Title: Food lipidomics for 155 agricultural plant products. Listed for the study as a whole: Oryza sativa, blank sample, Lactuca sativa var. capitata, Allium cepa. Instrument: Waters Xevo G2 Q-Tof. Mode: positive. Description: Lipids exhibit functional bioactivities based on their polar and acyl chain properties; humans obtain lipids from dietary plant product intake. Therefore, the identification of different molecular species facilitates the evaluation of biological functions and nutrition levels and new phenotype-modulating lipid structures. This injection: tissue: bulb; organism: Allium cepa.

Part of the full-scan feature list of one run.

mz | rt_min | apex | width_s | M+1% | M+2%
146.981 | 0.05 | 7.6e2 | 3 | - | -
149.022 | 0.05 | 3.7e2 | 2 | - | -
215.020 | 0.05 | 3.4e2 | 1 | - | -
188.957 | 0.06 | 7.9e2 | 4 | - | -
170.131 | 0.08 | 7.0e2 | 2 | - | -
129.105 | 0.08 | 3.1e2 | 2 | - | -
182.982 | 0.11 | 3.4e2 | 1 | - | -
170.126 | 0.12 | 5.2e2 | 2 | - | -
149.023 | 0.12 | 3.5e2 | 4 | - | -
197.004 | 0.14 | 4.9e2 | 3 | - | -
190.958 | 0.15 | 7.3e2 | 7 | - | -
170.130 | 0.15 | 5.4e2 | 4 | - | -
188.958 | 0.15 | 6.1e2 | 3 | - | -
197.000 | 0.15 | 5.3e2 | 1 | - | -
103.957 | 0.17 | 2.7e2 | 1 | - | -
197.004 | 0.18 | 5.5e2 | 1 | - | -
188.963 | 0.18 | 4.5e2 | 2 | - | -
171.150 | 0.18 | 4.0e2 | 3 | - | -
216.040 | 0.18 | 3.7e2 | 2 | - | -
188.958 | 0.19 | 7.6e2 | 2 | - | -
196.999 | 0.19 | 5.9e2 | 4 | - | -
190.956 | 0.20 | 6.6e2 | 2 | - | -
146.981 | 0.21 | 8.3e2 | 7 | - | -
147.935 | 0.21 | 8.6e2 | 3 | - | -
171.142 | 0.21 | 3.5e2 | 2 | - | -
283.171 | 0.25 | 2.9e2 | 3 | - | -
480.121 | 0.27 | 6.0e2 | 6 | - | -
360.151 | 0.27 | 4.9e2 | 6 | - | -
165.056 | 0.27 | 3.0e2 | 7 | - | -
130.159 | 0.29 | 8.5e2 | 4 | - | -
127.020 | 0.29 | 7.8e2 | 9 | - | -
194.116 | 0.29 | 7.1e2 | 6 | - | -
165.047 | 0.29 | 6.0e2 | 7 | - | -
413.037 | 0.31 | 8.9e2 | 10 | - | -
303.051 | 0.31 | 8.0e2 | 7 | - | -
431.052 | 0.31 | 7.1e2 | 6 | - | -
437.031 | 0.31 | 6.4e2 | 11 | - | -
157.122 | 0.31 | 4.6e2 | 5 | - | -
414.049 | 0.31 | 3.8e2 | 7 | - | -
185.010 | 0.31 | 3.8e2 | 6 | - | -
229.032 | 0.31 | 3.4e2 | 6 | - | -
252.026 | 0.32 | 4.0e2 | 5 | - | -
207.159 | 0.32 | 3.7e2 | 10 | - | -
417.047 | 0.32 | 3.4e2 | 6 | - | -
536.020 | 0.32 | 3.3e2 | 8 | - | -
187.064 | 0.32 | 2.6e2 | 8 | - | -
255.033 | 0.35 | 7.5e2 | 6 | - | -
147.031 | 0.35 | 6.8e2 | 8 | - | -
610.965 | 0.35 | 6.6e2 | 7 | - | -
471.100 | 0.35 | 5.1e2 | 8 | - | -
612.969 | 0.35 | 4.5e2 | 7 | - | -
484.917 | 0.35 | 4.3e2 | 8 | - | -
124.988 | 0.35 | 4.3e2 | 8 | - | -
233.013 | 0.37 | 9.0e2 | 11 | - | -
350.872 | 0.37 | 8.8e2 | 7 | - | -
277.017 | 0.37 | 8.4e2 | 9 | - | -
142.997 | 0.37 | 5.6e2 | 10 | - | -
201.040 | 0.37 | 5.3e2 | 10 | - | -
566.997 | 0.37 | 5.2e2 | 6 | - | -
447.028 | 0.37 | 4.3e2 | 8 | - | -
112.036 | 0.37 | 4.2e2 | 8 | - | -
352.875 | 0.39 | 8.6e2 | 8 | - | -
276.019 | 0.39 | 8.3e2 | 8 | - | -
473.104 | 0.39 | 7.8e2 | 7 | - | -
207.069 | 0.39 | 5.7e2 | 6 | - | -
217.015 | 0.39 | 5.3e2 | 7 | - | -
165.014 | 0.39 | 5.1e2 | 7 | - | -
107.000 | 0.39 | 4.2e2 | 6 | - | -
179.002 | 0.39 | 3.9e2 | 6 | - | -
404.983 | 0.39 | 3.2e2 | 10 | - | -
144.007 | 0.41 | 3.0e2 | 10 | - | -
445.007 | 0.41 | 2.9e2 | 9 | - | -
196.995 | 0.43 | 9.1e2 | 6 | - | -
390.908 | 0.43 | 8.7e2 | 5 | - | -
182.989 | 0.44 | 5.6e2 | 10 | - | -
399.027 | 0.44 | 5.2e2 | 4 | - | -
313.943 | 0.44 | 3.7e2 | 4 | - | -
183.027 | 0.45 | 4.3e2 | 2 | - | -
310.946 | 0.45 | 3.3e2 | 2 | - | -
327.037 | 0.45 | 6.9e2 | 1 | - | -
478.999 | 0.45 | 3.6e2 | 2 | - | -
392.907 | 0.46 | 6.9e2 | 2 | - | -
390.901 | 0.46 | 5.9e2 | 3 | - | -
388.986 | 0.46 | 5.6e2 | 6 | - | -
226.968 | 0.46 | 5.6e2 | 6 | - | -
610.950 | 0.46 | 3.6e2 | 2 | - | -
286.014 | 0.46 | 3.9e2 | 2 | - | -
258.117 | 0.46 | 2.7e2 | 3 | - | -
228.193 | 0.46 | 6.2e2 | 4 | - | -
147.013 | 0.46 | 4.1e2 | 2 | - | -
171.083 | 0.46 | 3.3e2 | 2 | - | -
307.030 | 0.47 | 9.1e2 | 3 | - | -
430.937 | 0.47 | 7.6e2 | 4 | - | -
177.048 | 0.47 | 4.5e2 | 3 | - | -
129.104 | 0.47 | 3.2e2 | 4 | - | -
411.014 | 0.47 | 2.7e2 | 4 | - | -
397.055 | 0.47 | 6.2e2 | 2 | - | -
268.922 | 0.48 | 6.3e2 | 4 | - | -
305.011 | 0.48 | 5.8e2 | 2 | - | -
282.987 | 0.48 | 6.9e2 | 2 | - | -
